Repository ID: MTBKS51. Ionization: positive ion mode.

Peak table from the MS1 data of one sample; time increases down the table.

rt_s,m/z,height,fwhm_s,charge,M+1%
900,471.368,3.9e1,5,-,-
900,395.349,3.8e1,15,-,-
900,457.347,3.6e1,7,-,-
900,465.417,1.0e2,3,-,-
900,435.368,8.3e1,7,-,-
900,567.560,7.6e1,8,-,-
900,432.358,4.0e1,7,-,-
901,526.436,1.4e2,26,-,-
901,523.504,1.4e2,4,-,-
901,440.421,1.3e2,13,-,-
901,571.485,9.0e1,6,-,-
901,573.490,8.3e1,5,-,-
901,526.541,7.6e1,4,-,-
901,472.396,6.6e1,3,-,-
901,485.388,6.6e1,11,-,-
901,623.626,5.9e1,6,-,-
901,513.429,5.8e1,7,-,-
901,354.314,5.4e1,6,-,-
901,663.649,4.8e1,4,-,-
901,313.909,4.3e1,3,-,-
901,113.970,4.1e1,13,-,-
901,380.336,4.1e1,7,-,-
901,533.483,1.1e2,8,-,-
901,568.579,1.0e2,11,-,-
901,543.464,7.9e1,12,-,-
901,422.379,7.4e1,5,-,-
901,434.373,7.0e1,17,-,-
901,461.384,6.4e1,10,-,-
901,568.481,6.1e1,7,-,-
901,834.566,4.9e1,3,-,-
901,149.958,3.6e1,3,-,-
902,223.994,1.3e2,36,-,-
902,624.624,1.0e2,5,-,-
902,563.527,1.0e2,9,-,-
902,553.545,9.7e1,11,-,-
902,615.505,9.0e1,4,-,-
902,579.563,8.5e1,23,-,-
902,619.599,6.9e1,12,-,-
902,437.392,6.6e1,4,-,-
902,664.661,6.4e1,4,-,-
902,391.301,6.3e1,7,-,-
902,597.498,4.7e1,4,-,-
902,678.669,4.1e1,3,-,-
902,456.456,1.6e2,22,-,-
902,570.473,1.5e2,9,1,49
902,498.400,8.5e1,4,-,-
902,284.917,8.1e1,21,-,-
902,441.425,7.3e1,7,-,-
902,471.473,6.8e1,14,-,-
902,501.417,5.7e1,3,-,-
902,704.694,4.1e1,4,-,-
902,256.921,3.7e1,6,-,-
903,528.438,1.8e2,16,-,-
903,607.595,8.6e1,6,-,-
903,554.465,6.9e1,5,-,-
903,686.650,4.2e1,8,-,-
903,610.608,9.5e1,4,-,-
903,555.462,6.6e1,6,-,-
903,674.656,5.9e1,3,-,-
903,441.353,5.6e1,7,-,-
903,380.329,5.4e1,3,-,-
903,675.643,4.6e1,10,-,-
903,470.363,4.0e1,6,-,-
904,549.521,1.2e2,7,-,-
904,511.503,1.0e2,7,-,-
904,582.503,8.2e1,4,-,-
904,637.646,5.0e1,7,-,-
904,583.488,4.3e1,3,-,-
904,366.324,6.8e1,7,-,-
904,411.359,6.8e1,10,-,-
904,569.597,4.6e1,4,-,-
904,500.512,4.5e1,7,-,-
904,432.366,4.5e1,8,-,-
904,611.512,4.1e1,3,-,-
904,313.913,4.1e1,4,-,-
905,575.534,8.2e1,11,-,-
905,585.512,6.4e1,5,-,-
905,647.628,5.9e1,7,-,-
905,625.644,5.0e1,3,-,-
905,336.300,4.6e1,5,-,-
905,407.335,4.6e1,6,-,-
905,774.584,4.4e1,12,-,-
905,415.316,4.0e1,5,-,-
905,224.996,3.8e1,8,-,-
905,424.382,1.3e2,29,-,-
905,462.409,1.2e2,29,-,-
905,455.439,1.1e2,18,-,-
905,426.408,9.8e1,11,-,-
905,658.513,9.7e1,4,-,-
905,635.625,8.1e1,4,-,-
905,676.671,7.9e1,10,-,-
905,487.388,7.4e1,5,-,-
905,428.425,6.8e1,11,-,-
905,486.406,6.7e1,14,-,-
905,473.387,5.9e1,3,-,-
905,513.418,5.8e1,4,-,-
906,620.263,1.6e2,9,-,-
906,596.602,1.2e2,7,-,-
906,571.487,9.9e1,6,-,-
906,568.474,7.7e1,6,-,-
